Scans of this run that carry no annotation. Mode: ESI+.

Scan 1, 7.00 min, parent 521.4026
521.4034	100
519.2563	52
519.3806	2
184.8579	2

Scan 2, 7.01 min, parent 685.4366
685.4377	100
521.4026	7
519.2590	6
639.4998	3
640.4952	3
683.4742	2
522.4057	2
682.4412	1
409.2267	1
599.4601	1

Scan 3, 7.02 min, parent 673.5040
673.5007	100
671.4919	20
670.4702	8
335.2035	7
337.2197	4
393.2493	4
184.8596	3
391.2299	3
671.5565	2
266.8718	2

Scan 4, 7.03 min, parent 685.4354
685.4362	100
521.4045	11
639.4951	4
522.4103	3
599.4607	3
519.2552	2
520.2625	2
543.3760	2
621.4378	2
683.4519	2

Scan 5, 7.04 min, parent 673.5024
673.5002	100
671.4863	37
337.2250	8
521.4037	7
393.2517	6
100.0671	6
670.4675	5
335.2157	4
520.2830	3
391.2306	3

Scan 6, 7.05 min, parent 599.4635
599.4634	100
521.4038	28
519.2531	14
319.2095	13
543.3852	8
522.4036	6
320.2125	5
145.0291	5
520.2635	4
282.2626	3

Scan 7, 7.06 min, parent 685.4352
685.4358	100
521.4044	21
639.4938	8
519.2545	5
599.4611	5
522.4045	4
543.3854	4
640.5063	4
683.4374	3
600.4606	2

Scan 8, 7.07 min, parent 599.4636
599.4639	100
521.4024	21
519.2594	19
319.2084	13
543.3873	10
520.2649	5
522.4042	5
145.0304	5
597.4511	4
184.8580	4

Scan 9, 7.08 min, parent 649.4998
649.5007	100
647.4855	25
337.2198	6
393.2489	3
646.4720	2
313.2593	2
335.2032	1
337.0858	1
394.2606	1
580.4419	1

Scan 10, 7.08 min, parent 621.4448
621.4470	100
341.1925	82
619.4464	19
342.1925	15
540.0022	12
325.1957	8
477.9848	5
558.0070	5
535.4133	5
618.4178	5

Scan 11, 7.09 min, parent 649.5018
649.5018	100
647.4852	20
337.2189	7
393.2501	5
337.0904	1
338.2277	1
394.2531	1
184.8567	1
335.2032	1
580.4310	1

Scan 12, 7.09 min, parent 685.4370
685.4370	100
521.4033	5
519.2563	4
639.4970	3
522.4047	3
640.5055	2
599.4571	1
682.4937	1
683.4459	1
683.5116	1

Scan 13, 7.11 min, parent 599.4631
599.4630	100
519.2575	52
520.2601	18
521.4047	17
597.4399	16
319.2086	16
596.4263	12
597.3167	9
543.3878	9
597.4952	7

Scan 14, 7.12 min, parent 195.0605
138.0301	100
195.0614	24
110.0296	22
123.0035	12
83.0124	6
139.0333	6

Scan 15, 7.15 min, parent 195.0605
138.0301	100
195.0605	29
110.0297	22
123.0040	13
83.0126	8
139.0325	6

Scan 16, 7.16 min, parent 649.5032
649.5036	100
647.4881	11
393.2515	7
337.2226	7
313.2580	3
646.4734	2
338.2251	2
394.2565	1
337.0953	1
580.4390	1

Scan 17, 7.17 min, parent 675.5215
675.5199	100
673.5030	13
393.2520	9
337.2207	7
672.4918	3
673.4255	3
631.4944	3
595.4301	2
338.2231	2
495.2671	2

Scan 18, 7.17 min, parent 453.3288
453.3289	100
188.0159	21
371.2770	4
189.0242	3
451.2582	3
104.9497	2
186.9643	2
204.9596	2
184.8580	2
132.9511	2

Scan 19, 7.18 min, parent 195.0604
138.0299	100
195.0607	29
110.0296	26
123.0036	14
83.0122	8
139.0329	6
108.9970	5

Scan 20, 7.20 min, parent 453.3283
453.3286	100
188.0166	14
189.0216	4
144.0468	1
187.0040	1
209.0566	1
107.9257	1
186.9667	1
184.8609	1

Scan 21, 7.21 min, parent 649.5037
649.5041	100
647.4887	17
393.2522	8
646.4651	6
337.2206	6
337.0914	5
647.4236	5
564.4158	3
338.2252	3
610.2898	3

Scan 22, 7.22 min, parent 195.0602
138.0298	100
195.0603	28
110.0291	23
123.0030	15
83.0128	7
139.0323	7

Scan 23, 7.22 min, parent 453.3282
453.3272	100
188.0163	16
189.0199	4
184.8600	2
186.9668	1
160.0151	1
451.3223	1
187.0066	1
226.8535	1

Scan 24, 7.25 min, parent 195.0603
138.0301	100
195.0605	27
110.0293	20
123.0034	14
139.0325	7
83.0120	5

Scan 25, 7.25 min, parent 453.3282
453.3284	100
188.0157	16
184.8605	5
189.0184	4
450.3412	3
209.0527	2
120.9504	2
104.9494	2
123.0010	2
186.9691	2

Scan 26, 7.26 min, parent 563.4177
563.4166	100
282.2612	18
560.5221	18
310.2932	15
299.2874	8
281.2788	6
283.2651	5
309.3087	5
327.3308	4
561.4007	4

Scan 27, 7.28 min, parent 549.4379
549.4382	100
134.9649	2
184.8614	2
346.7800	2
547.3163	2
546.4185	2
547.2803	2
547.3958	1
123.0398	1
547.2151	1

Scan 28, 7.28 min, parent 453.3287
453.3300	100
188.0165	15
184.8602	9
104.9501	5
195.0738	3
189.0212	3
286.9737	3
160.9839	3
371.1478	3

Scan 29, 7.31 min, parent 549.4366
549.4350	100
184.8608	3
120.9482	2
546.4044	2
547.3472	2
547.3856	2
491.2970	1
319.1845	1
149.0621	1
547.2973	1

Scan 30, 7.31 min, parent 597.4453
341.1934	100
597.4448	80
342.1966	17
519.2564	10
301.1941	8

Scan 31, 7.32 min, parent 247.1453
124.0479	100
184.8596	21
148.0540	18
165.0839	13
80.8991	11
149.0577	5

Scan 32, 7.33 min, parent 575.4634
575.4662	100
319.2100	13
573.4951	9
160.0415	5
186.9657	5
184.8596	4
573.3955	4
104.9518	3
221.0914	3
321.2207	3

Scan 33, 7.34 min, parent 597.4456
341.1927	100
597.4454	66
342.1968	19
519.2550	12
301.1936	8

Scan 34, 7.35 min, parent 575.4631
575.4634	100
573.4965	49
319.2071	29
202.0576	12
573.4423	11
100.0683	9
324.2734	7
400.0606	7
429.3228	6
160.0453	6

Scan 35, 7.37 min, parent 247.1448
124.0479	100
148.0523	26
83.0115	12
125.0491	10
162.9659	10
184.8605	8
104.9491	7
107.0185	6
149.0556	5
80.9012	5

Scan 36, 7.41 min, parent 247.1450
124.0482	100
148.0504	21
149.0486	14
125.0498	7
162.9646	7
184.8573	6
104.9414	5

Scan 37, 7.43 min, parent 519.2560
519.2568	100
517.3766	5
517.2875	4
184.8566	4
104.9500	3
237.0901	3

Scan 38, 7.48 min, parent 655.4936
655.4923	100
319.2091	8
653.5029	6
317.1927	4
652.5280	4
320.2112	4
237.0779	3
157.0495	3

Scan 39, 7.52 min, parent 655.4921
655.4905	100
319.2097	8
652.5223	8
320.2126	4
376.2420	3
653.4983	3
653.3635	3
372.2816	3
375.2412	3
337.2556	2

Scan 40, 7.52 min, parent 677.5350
677.5351	100
337.2214	12
607.3940	9
551.3225	8
675.5173	6
675.4688	6
495.2520	6
674.5129	5
365.1240	4
597.4449	4

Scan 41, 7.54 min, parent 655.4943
655.4932	100
319.2112	18
652.5136	7
375.2397	5
653.4900	5
237.0901	4
183.0411	4
471.3270	4
571.4523	4
231.0782	4

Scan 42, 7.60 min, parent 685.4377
685.4379	100
519.2569	1
683.4294	1
647.3616	1
520.2646	1
600.4648	1
609.3960	1
682.4257	1

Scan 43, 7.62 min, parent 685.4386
685.4378	100
519.2592	2
647.3599	1
520.2581	1
683.5027	1

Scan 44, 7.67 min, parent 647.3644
647.3651	100
337.0923	6
644.4766	5
184.8590	4
645.3418	3

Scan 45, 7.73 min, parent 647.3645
647.3632	100
608.4227	4
645.5103	3
186.9715	2

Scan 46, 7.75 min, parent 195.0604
138.0300	100
195.0596	26
110.0300	20
123.0034	11
139.0320	9
108.9987	7

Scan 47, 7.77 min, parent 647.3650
647.3658	100
608.4183	16
644.4675	9
337.0923	7
609.4191	5
645.4913	5
645.5458	4

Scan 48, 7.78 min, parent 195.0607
138.0304	100
110.0305	22
195.0602	21
123.0025	9
83.0110	6
139.0340	5

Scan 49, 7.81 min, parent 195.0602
138.0296	100
195.0603	30
110.0294	28
123.0037	11
68.9928	6

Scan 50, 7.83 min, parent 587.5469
587.5502	100
585.4410	6
563.9222	5
579.9299	5
565.9012	5
519.2477	4
474.3127	4
275.0587	4

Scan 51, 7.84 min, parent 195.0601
138.0295	100
195.0611	36
110.0281	20
123.0049	12
111.0139	6

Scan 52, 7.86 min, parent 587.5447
587.5495	100
474.3030	5
475.3142	5
530.3649	4
579.9349	4
585.4447	4
584.4378	3
418.2418	3
585.3675	3
561.9154	3

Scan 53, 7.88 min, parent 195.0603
138.0298	100
110.0295	31
195.0607	18
139.0344	6
123.0031	5
108.9976	5

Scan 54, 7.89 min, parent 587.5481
587.5487	100
585.4426	8
474.3159	6
530.3851	3
584.4411	3
475.2968	3
362.1786	3
580.9262	2
195.0723	2
197.0547	2

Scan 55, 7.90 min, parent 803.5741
803.5698	100
521.3033	7
523.3145	7
801.5819	6
522.3077	4
339.2711	4

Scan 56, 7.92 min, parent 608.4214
608.4203	100
606.4598	4
605.4609	4
95.9980	3
237.0833	3
605.4195	3
267.0996	3
295.0440	3
606.1984	3

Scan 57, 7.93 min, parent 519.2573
519.2557	100
517.3682	6
156.9559	5
181.0516	3
251.1041	3
517.2094	3
517.2559	3
437.1833	3
165.0571	3
128.9123	3

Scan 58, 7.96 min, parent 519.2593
519.2568	100
104.9480	5
517.3765	5
123.0016	4
184.8603	3
160.9844	3
120.9501	3
64.9221	3
134.9691	3
224.1142	3

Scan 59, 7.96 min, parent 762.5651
100.0679	100
98.0520	26
685.4362	22
102.0829	18
101.0735	7
329.1376	6
686.4395	6
99.0569	5
184.0453	5
760.6008	5

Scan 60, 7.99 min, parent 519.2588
519.2571	100
517.3713	5
184.8630	3
517.4236	3
104.9483	3
195.0651	3
517.2424	3
403.3145	2
175.0026	2
321.1192	2

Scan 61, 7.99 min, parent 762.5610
100.0682	100
685.4410	31
101.0713	20
98.0519	12
759.4441	9
686.4440	7
759.5639	6
759.4924	6
95.9966	6
237.0137	5

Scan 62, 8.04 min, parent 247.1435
124.0473	100
148.0525	18
165.0808	14
162.9625	6
245.1116	5

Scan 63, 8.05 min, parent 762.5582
100.0678	100
98.0517	27
685.4287	21
686.4471	10
102.0820	8
96.0000	6
101.0718	5
406.9861	5
160.0068	5
184.0455	5

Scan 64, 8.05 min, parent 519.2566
519.2562	100
104.9469	7
517.3629	5
134.9626	5
237.0877	3
517.1882	3
517.2858	3
160.9863	2
189.0230	2
361.2558	2

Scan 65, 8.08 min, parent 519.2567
519.2564	100
517.3752	5
439.2251	4
195.0283	3
175.0008	2

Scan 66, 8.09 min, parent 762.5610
100.0685	100
685.4381	24
98.0517	23
101.0704	9
102.0828	7
519.2554	6
759.6021	5
760.4144	5
123.0044	4
211.0695	4

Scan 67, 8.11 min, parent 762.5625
100.0684	100
98.0515	24
685.4415	15
102.0847	8
101.0745	6
497.2842	4

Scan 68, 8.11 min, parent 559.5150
559.5179	100
557.4909	5
104.9470	4
557.4211	3
179.0370	3
123.0004	3
174.9991	3
134.9685	3
162.9639	3
165.0584	3

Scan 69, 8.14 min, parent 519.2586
519.2598	100
104.9483	6
517.3490	4
123.0021	3
179.0391	3
191.0037	3
517.2053	2
237.0118	2
181.0537	2
437.2357	2

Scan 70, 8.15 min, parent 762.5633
100.0687	100
685.4371	30
98.0527	24
101.0714	10
639.5016	5
686.4410	5
519.2619	5
184.0438	4

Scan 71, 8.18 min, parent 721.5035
685.4385	100
639.4961	23
640.5027	12
686.4423	11

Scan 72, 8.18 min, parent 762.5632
100.0682	100
685.4404	36
98.0517	20
101.0730	9
102.0845	6
686.4481	5

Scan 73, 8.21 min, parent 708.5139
607.3937	100
663.4518	89
551.3254	86
495.2623	71
608.3919	47
552.3273	36
664.4553	36
496.2621	22
439.1985	16
609.4028	11

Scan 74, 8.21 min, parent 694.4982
551.3262	100
607.3903	90
495.2613	72
663.4563	70
608.3942	31
664.4566	29
552.3295	27
496.2653	18
609.4001	11
439.1947	11

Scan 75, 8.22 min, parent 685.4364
685.4362	100

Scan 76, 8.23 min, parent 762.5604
100.0677	100
685.4363	35
98.0513	22
686.4395	6
101.0701	5
99.0539	5

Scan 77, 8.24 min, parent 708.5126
551.3239	100
607.3876	96
495.2598	78
663.4526	72
608.3946	38
552.3294	36
664.4557	28
496.2632	22
439.1958	14
609.3969	8

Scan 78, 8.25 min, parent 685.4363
685.4363	100

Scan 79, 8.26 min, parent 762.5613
100.0678	100
685.4374	32
98.0519	27
101.0714	8
686.4417	5
102.0833	4

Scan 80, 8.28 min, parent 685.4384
685.4382	100

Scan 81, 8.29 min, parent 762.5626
100.0682	100
685.4383	38
98.0517	29
101.0712	8
686.4409	5

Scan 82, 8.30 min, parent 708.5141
607.3905	100
551.3267	85
663.4548	80
495.2619	77
608.3946	41
664.4596	40
552.3268	30
496.2665	21
439.1995	10
553.3361	7

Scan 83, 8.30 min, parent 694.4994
551.3278	100
607.3900	82
495.2597	72
663.4558	69
608.3936	39
664.4604	30
552.3292	26
496.2622	24
439.1969	13
609.3954	12

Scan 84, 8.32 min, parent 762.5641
100.0682	100
685.4402	32
98.0520	26
101.0715	6
686.4423	5
102.0843	5

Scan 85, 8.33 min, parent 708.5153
551.3270	100
607.3920	93
663.4559	82
495.2631	70
608.3961	40
664.4608	36
552.3336	32
496.2648	21
439.1968	11
609.4000	9

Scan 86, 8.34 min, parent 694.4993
551.3256	100
607.3904	93
495.2619	84
663.4571	68
608.3951	48
664.4600	40
552.3302	34
496.2652	24
439.1981	16
553.3342	10

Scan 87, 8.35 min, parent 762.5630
100.0681	100
98.0520	32
685.4379	31
101.0711	6
686.4391	5
102.0838	4

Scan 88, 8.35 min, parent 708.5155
551.3251	100
607.3911	90
663.4561	81
495.2622	68
608.3958	42
552.3308	35
664.4574	34
496.2645	26
439.1950	11
609.3948	10

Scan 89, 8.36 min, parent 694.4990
551.3264	100
607.3910	99
495.2608	84
663.4562	71
608.3941	44
664.4579	37
552.3285	36
496.2647	23
439.1955	14
609.3959	9

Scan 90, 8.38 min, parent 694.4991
607.3909	100
551.3257	92
495.2602	79
663.4570	62
608.3933	40
552.3297	38
664.4595	31
496.2657	22
439.1953	15
553.3312	7

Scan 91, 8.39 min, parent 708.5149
607.3903	100
551.3254	89
663.4545	76
495.2617	73
608.3919	43
552.3291	34
664.4573	32
496.2631	28
665.4623	10
439.1931	10

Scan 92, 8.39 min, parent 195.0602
138.0295	100
195.0615	30
110.0290	28
83.0125	8
139.0346	6

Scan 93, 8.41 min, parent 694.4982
607.3904	100
551.3262	92
495.2609	77
663.4560	62
552.3295	43
608.3927	38
664.4574	33
496.2643	31
439.1974	14
553.3326	9

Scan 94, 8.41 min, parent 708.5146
551.3262	100
607.3903	96
495.2592	72
663.4553	71
608.3953	42
664.4593	41
552.3287	35
496.2662	21
439.1976	16
609.3965	9

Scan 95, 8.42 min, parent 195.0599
138.0298	100
110.0295	32
195.0601	22
123.0037	14
139.0344	10
83.0140	6
80.9946	4

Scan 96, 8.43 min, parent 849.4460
685.4384	100
686.4423	47
687.4443	11
186.9666	4

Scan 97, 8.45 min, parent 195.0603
138.0294	100
195.0606	37
110.0292	24
123.0031	16
139.0327	10
83.0135	9

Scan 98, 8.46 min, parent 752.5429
90.0455	100
685.4377	47
88.0660	19
86.0499	18
686.4384	16
551.3361	7
687.4499	7
96.0000	6
552.3318	6
663.4519	5

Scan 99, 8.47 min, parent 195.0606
138.0302	100
110.0300	29
195.0613	26
123.0031	13
83.0110	7
107.0304	5
139.0334	4

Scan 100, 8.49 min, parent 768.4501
685.4390	100
686.4429	42
687.4464	10
110.0188	9

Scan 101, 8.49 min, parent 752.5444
90.0454	100
685.4395	55
86.0478	37
686.4446	23
87.0526	15
88.0655	14
615.4972	12
156.9552	12
663.4545	10
96.0011	9

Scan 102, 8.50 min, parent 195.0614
138.0307	100
195.0618	20
110.0307	18
123.0028	11
108.9983	6
83.0141	5
139.0343	4

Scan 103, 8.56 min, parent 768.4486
685.4404	100
686.4447	42
687.4440	11
110.0185	10

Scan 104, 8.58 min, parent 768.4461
685.4372	100
686.4407	41
110.0177	10
687.4464	9

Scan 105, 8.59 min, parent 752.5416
90.0453	100
685.4366	47
615.4950	40
86.0488	34
88.0644	27
160.9867	17
686.4359	16
663.4535	15
156.9536	14
551.3308	12

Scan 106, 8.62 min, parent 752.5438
90.0452	100
615.4980	33
685.4429	33
86.0499	25
156.9536	25
88.0661	20
616.4924	15
96.0009	14
160.9892	14
686.4431	11

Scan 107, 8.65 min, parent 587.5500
587.5499	100
585.5332	7
579.9213	6
547.8959	3
584.4683	2
134.9675	2
585.4787	2
544.9022	2
333.0021	2
318.9115	2

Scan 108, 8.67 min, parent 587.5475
587.5484	100
585.5337	8
181.0588	2
399.0523	2
585.3686	2

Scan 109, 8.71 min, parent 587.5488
587.5451	100
585.5325	10
331.9172	4
175.0045	3
579.9306	3
584.3009	2
547.9019	2
565.9185	2
86.9968	2
123.0025	2

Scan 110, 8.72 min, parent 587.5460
587.5473	100
585.5333	15
579.9315	5
585.4550	4
561.9164	3
123.0036	3
205.0196	3
585.3704	3
318.9050	2
433.1767	2

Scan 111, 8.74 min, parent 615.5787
615.5809	100
176.0363	4
613.3487	3
559.5159	3
104.9461	3
233.0921	2
337.0919	2
613.4540	2
160.9849	2
123.0040	2

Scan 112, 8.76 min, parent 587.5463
587.5461	100
585.5306	11
318.9043	4
565.9079	4
104.9499	3
579.9208	2
585.4722	2
160.9869	2
584.4827	2
134.9638	2

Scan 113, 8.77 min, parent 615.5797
615.5781	100
559.5032	2
557.3039	2
613.4568	2
613.5608	2
613.4020	2
313.1450	2
235.9572	2
186.9743	1
271.0907	1

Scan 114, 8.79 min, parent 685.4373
685.4371	100

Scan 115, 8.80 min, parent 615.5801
615.5803	100
613.5660	2
613.4106	2
196.9656	1
223.0687	1
197.0524	1
277.1289	1
613.2989	1
613.5201	1

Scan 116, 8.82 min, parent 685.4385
685.4383	100

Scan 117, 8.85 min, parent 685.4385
685.4387	100

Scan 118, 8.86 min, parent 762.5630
100.0680	100
98.0521	25
685.4387	21
101.0717	8
686.4434	6
95.9990	6

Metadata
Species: Pseudomonas fluorescens
Acquired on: impact HD
Study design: Bacterial strains (Paenibacillus peoriae, Pseudomonas fluorescens and an unknown Paenibacillus) were grown on ground coffee and sampled over a time course of 0 to 7 days. Coffee without inoculum serves as a matrix control.
Extract: 50% methanol in water
Material: ground coffee culture extract
Time: day 2
Data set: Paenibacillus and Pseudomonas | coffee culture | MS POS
